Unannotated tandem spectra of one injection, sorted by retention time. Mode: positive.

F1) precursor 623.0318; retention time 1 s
strong (>30%): 477.986 540.005 623.032
medium (5-30%): 289.932 331.945 351.952 393.965 413.972 415.967 455.983 457.979 475.991 541.007 558.015
weak (<5%): 125.966 269.925 287.936 290.917 291.928 333.941 373.956 478.985

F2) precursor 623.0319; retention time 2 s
strong (>30%): 477.986 540.004 623.032
medium (5-30%): 289.931 331.944 351.952 393.965 413.971 415.966 455.983 457.979 475.991 541.006 558.015
weak (<5%): 269.924 287.935 353.949 395.960

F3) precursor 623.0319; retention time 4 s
strong (>30%): 477.986 540.004 623.032
medium (5-30%): 289.931 331.945 351.951 393.964 413.972 415.967 455.983 457.979 475.990 541.007 558.016
weak (<5%): 269.924 287.936 290.916 291.927 333.940 352.937 353.948 373.957 395.960 478.984

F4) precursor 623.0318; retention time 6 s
strong (>30%): 477.986 540.004 623.031
medium (5-30%): 289.931 331.945 351.952 393.964 413.971 415.967 455.984 475.991 541.007 558.015
weak (<5%): 269.924 287.936 290.915 291.927 329.949 353.946 395.961 457.980 478.987

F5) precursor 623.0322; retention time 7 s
strong (>30%): 477.986 540.004 623.032
medium (5-30%): 289.932 331.945 351.953 393.965 413.971 415.968 455.983 457.980 475.991 541.006 558.016
weak (<5%): 269.924 353.948 478.983

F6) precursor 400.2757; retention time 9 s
strong (>30%): 115.933 400.276
medium (5-30%): 117.934 133.946 247.915 313.933 331.940 353.946 393.960
weak (<5%): 74.899 113.939 131.948 246.907 270.937 295.968 311.939 327.150 333.941 391.965

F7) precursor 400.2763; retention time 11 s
strong (>30%): 115.932 400.276
medium (5-30%): 72.905 133.944 151.959 331.942 353.947 373.954
weak (<5%): 113.937 245.919 247.918 269.924 274.919 290.919 295.966 307.965 311.938

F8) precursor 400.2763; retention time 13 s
strong (>30%): 400.275
medium (5-30%): 115.931 305.969
weak (<5%): 133.945

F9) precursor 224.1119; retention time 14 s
strong (>30%): 149.060 151.053 164.086
medium (5-30%): 117.031 121.038 123.054 132.056 133.040 133.063 134.037 135.019 135.055 136.027 137.034 152.056 161.038 165.090 166.066
weak (<5%): 108.028 150.064 193.068

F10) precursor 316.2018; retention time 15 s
strong (>30%): 102.063 123.091 159.043 216.105 316.204
medium (5-30%): 81.038 84.049 85.033 99.014 100.084 103.066 115.012 124.093 126.029 128.082 176.073 184.152 217.109
weak (<5%): 67.019 100.997 105.042 124.016 130.137 160.047 161.045 177.079 199.036 260.138

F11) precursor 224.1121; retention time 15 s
strong (>30%): 149.061 151.052 164.086
medium (5-30%): 108.029 121.039 123.054 132.056 133.040 133.063 134.036 135.019 135.056 136.027 152.056 161.038 165.088
weak (<5%): 105.041 117.031

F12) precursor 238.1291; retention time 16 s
strong (>30%): 151.053 178.103
medium (5-30%): 133.040 135.020 152.056 161.037 163.077
weak (<5%): 121.039 135.055 136.027 137.035 147.080 148.054 165.068 179.105

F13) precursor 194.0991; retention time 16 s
strong (>30%): 119.047 134.072
medium (5-30%): 91.024 103.025 105.042 118.039 121.039 135.019 135.075 136.027 151.052
weak (<5%): 120.051 133.040

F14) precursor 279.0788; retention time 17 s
strong (>30%): 108.016 124.061 155.989 186.014 204.026
medium (5-30%): 92.019 122.045 125.064 145.066 160.090 213.096 279.078
weak (<5%): 95.031 109.019 110.032 123.052 205.028

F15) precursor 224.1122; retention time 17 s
strong (>30%): 149.061 151.053 164.086
medium (5-30%): 91.024 105.041 108.029 117.031 121.039 123.054 132.056 133.040 133.064 134.036 135.020 135.055 136.026 152.056 165.089
weak (<5%): 148.052 150.063 161.038

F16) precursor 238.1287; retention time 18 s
strong (>30%): 151.053 178.103
medium (5-30%): 105.041 121.038 133.041 135.020 135.057 136.028 147.082 152.057 161.038 163.079 165.069
weak (<5%): 91.024 93.040 115.025 136.054 137.038 148.052 149.067

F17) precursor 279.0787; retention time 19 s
strong (>30%): 108.017 124.061 155.989 204.026
medium (5-30%): 92.019 95.030 122.045 125.064 186.014 213.096 279.079
weak (<5%): 107.032 109.020 110.032 123.052 145.066 156.992 160.090 205.029

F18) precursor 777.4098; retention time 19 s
strong (>30%): 150.069 178.102 363.221 373.205 391.216 568.301
medium (5-30%): 151.072 164.086 210.094 292.143 293.147 359.187 364.225 374.208 387.184 388.188 392.220 459.208 540.305 569.303 570.307 777.409
weak (<5%): 165.033 179.107 196.078 405.233 419.250 582.313

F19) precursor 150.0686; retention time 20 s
strong (>30%): 103.026 105.041
medium (5-30%): 77.007 79.022 95.020 106.045
weak (<5%): 104.029 105.015

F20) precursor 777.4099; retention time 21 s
strong (>30%): 150.069 164.086 359.188 363.220 387.184 391.216 568.300
medium (5-30%): 151.072 178.102 210.096 292.143 293.146 360.192 364.223 388.188 392.219 405.232 540.307 569.304 570.307 777.410
weak (<5%): 165.089 373.205 377.236 393.222 541.310

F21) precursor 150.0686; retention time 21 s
strong (>30%): 103.026 105.042
medium (5-30%): 77.006 79.023 81.001 91.023 95.020 104.030 105.013 106.045 135.022

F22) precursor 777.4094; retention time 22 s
strong (>30%): 150.068 164.086 210.095 292.143 359.189 363.220 391.216 568.300
medium (5-30%): 151.072 165.089 293.146 306.160 360.191 364.224 373.170 373.203 377.236 387.185 388.190 392.220 405.234 540.305 541.309 569.304 777.410
weak (<5%): 178.103 211.098 393.221 406.237 570.307

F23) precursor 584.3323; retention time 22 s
strong (>30%): 134.072 150.068 210.095 276.147 347.224
medium (5-30%): 135.075 148.089 172.112 179.050 180.082 211.098 277.150 348.227 375.220 376.223 584.331
weak (<5%): 137.035 151.071 168.117 373.205 377.199

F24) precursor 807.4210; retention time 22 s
strong (>30%): 150.068 178.102 179.051 210.095 332.177 377.236 393.232 405.231 421.228 537.258 538.263 807.419
medium (5-30%): 121.038 137.036 151.072 161.038 163.053 164.085 179.106 204.121 240.108 306.159 322.156 333.178 359.188 360.174 375.185 378.240 387.185 394.237 406.235 407.246 422.231 435.243 509.260 539.269

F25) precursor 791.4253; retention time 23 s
strong (>30%): 150.069 164.086 373.205 377.237 387.185 405.232 582.317
medium (5-30%): 151.072 178.103 210.096 306.159 307.163 359.189 374.208 378.240 388.187 406.236 554.321 583.320 584.322 791.426
weak (<5%): 165.089 360.192 407.238

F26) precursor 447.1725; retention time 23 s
strong (>30%): 281.080 309.077 355.084
medium (5-30%): 253.082 267.062 269.079 271.096 282.084 283.096 297.073 299.090 310.080 311.090 318.110 327.090 328.087 337.073 345.101 356.087 397.131 445.225
weak (<5%): 95.020 121.039 164.091 178.104 225.087 231.085 233.099 243.097 255.068 307.060 312.094 331.154 333.157 341.102 417.223

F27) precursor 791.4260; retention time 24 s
strong (>30%): 150.069 164.086 306.160 373.205 377.237 387.185 405.233 582.317
medium (5-30%): 151.072 165.089 178.103 210.095 307.163 359.189 374.208 378.240 388.188 406.236 554.320 583.320 584.323
weak (<5%): 211.099 407.238 791.426

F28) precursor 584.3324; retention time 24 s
strong (>30%): 134.072 210.095 347.224
medium (5-30%): 135.075 150.068 179.050 180.082 276.147 277.150 348.227 375.220 376.225
weak (<5%): 148.089 211.099 584.333

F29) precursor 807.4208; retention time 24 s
strong (>30%): 150.068 178.103 373.205 387.184 391.253 419.248 596.333
medium (5-30%): 179.050 179.106 210.095 240.109 320.176 332.176 374.208 377.237 388.188 392.256 393.232 405.235 420.252 421.228 537.256 538.262 597.336 598.335 805.439 807.420
weak (<5%): 151.072 161.037 211.099 224.112 346.192 375.186 422.231 509.261 568.335

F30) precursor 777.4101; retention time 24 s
strong (>30%): 164.086 473.224
medium (5-30%): 88.045 150.069 165.089 176.051 208.080 210.096 236.076 277.179 278.183 305.175 340.145 358.156 376.217 420.245 455.214 456.218 474.228 759.399 777.410
weak (<5%): 98.031 131.024 308.117 312.149 363.220 377.220 391.216 475.230 568.299 586.311

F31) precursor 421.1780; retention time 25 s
strong (>30%): 150.068 186.129 210.096
medium (5-30%): 72.047 137.035 147.021 151.073 179.050 211.097 294.194 404.199
weak (<5%): 91.024 107.020 119.022 164.085 180.054

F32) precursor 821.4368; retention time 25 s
strong (>30%): 150.069 178.103 179.051 240.108 346.193 391.252 407.248 419.248 435.244 551.274 552.279 821.435
medium (5-30%): 121.039 137.035 151.072 161.038 163.054 179.106 180.054 204.121 210.095 275.119 276.125 320.175 336.172 347.196 373.205 374.192 387.185 389.200 392.256 408.251 420.252 436.247 523.278 553.284

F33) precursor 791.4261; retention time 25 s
strong (>30%): 150.069 164.086 178.102 306.159 373.205 377.236 387.184 405.232 582.316
medium (5-30%): 151.072 165.090 179.106 210.095 307.162 374.207 378.240 388.188 406.235 473.224 474.228 554.319 583.319 791.424
weak (<5%): 211.099 291.194 319.192 407.238 584.323

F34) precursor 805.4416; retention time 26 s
strong (>30%): 178.103 373.205 391.253 419.249 596.332
medium (5-30%): 150.068 179.106 210.095 320.176 374.208 387.185 388.188 392.256 420.252 597.336 805.441
weak (<5%): 224.112 421.254 568.336 598.338

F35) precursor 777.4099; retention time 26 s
strong (>30%): 164.086 473.224
medium (5-30%): 88.045 150.068 165.089 176.050 208.079 210.095 236.077 277.179 305.175 340.146 358.157 376.216 420.244 455.213 474.228 475.229 759.399 777.409
weak (<5%): 98.031 131.025 278.182 308.117 312.149 341.148 377.219 456.217 586.311

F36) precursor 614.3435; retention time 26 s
strong (>30%): 210.095
medium (5-30%): 131.024 148.089 149.037 150.069 192.084 211.098 377.236 378.240 405.232 614.344
weak (<5%): 132.031 149.093 164.085 168.117 179.050 246.111 306.160 406.236

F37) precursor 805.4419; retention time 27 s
strong (>30%): 150.068 178.103 373.205 391.253 419.249 596.332
medium (5-30%): 179.106 210.095 320.176 374.208 387.185 388.187 392.256 420.252 597.335 805.442
weak (<5%): 161.038 164.086 224.113 405.232 421.254 473.223 598.338

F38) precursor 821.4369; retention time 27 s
strong (>30%): 150.068 178.103 179.050 240.108 346.193 391.253 407.248 419.248 435.244 551.273 552.279 821.436
medium (5-30%): 121.038 137.035 151.072 161.038 179.106 180.054 204.121 210.095 275.118 276.124 320.175 336.172 347.196 373.205 374.191 387.184 388.186 389.200 392.256 408.252 420.252 436.247 523.278 553.284

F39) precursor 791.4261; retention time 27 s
strong (>30%): 178.103
medium (5-30%): 150.068 164.086 179.106 210.096 373.205 377.237 387.186 405.233 406.235 473.224 474.229 582.315 791.425
weak (<5%): 88.044 291.195 306.159 319.193 340.146 374.207 455.213 583.318

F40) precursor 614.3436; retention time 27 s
strong (>30%): 210.095
medium (5-30%): 131.024 148.089 149.037 150.069 211.098 377.236 378.239 405.232 614.343
weak (<5%): 132.031 149.092 164.085 168.117 179.050 192.083 306.158 406.235

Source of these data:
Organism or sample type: Moorena bouillonii
Mass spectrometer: impact HD
This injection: shrimp association: shrimp; extract: dichloromethane-methanol (2:1); setting: Guam; material: cyanobacterial biomass; latitude and longitude as deposited: 13.44 N, 144.64 E
Data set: Moorena bouillonii extracts
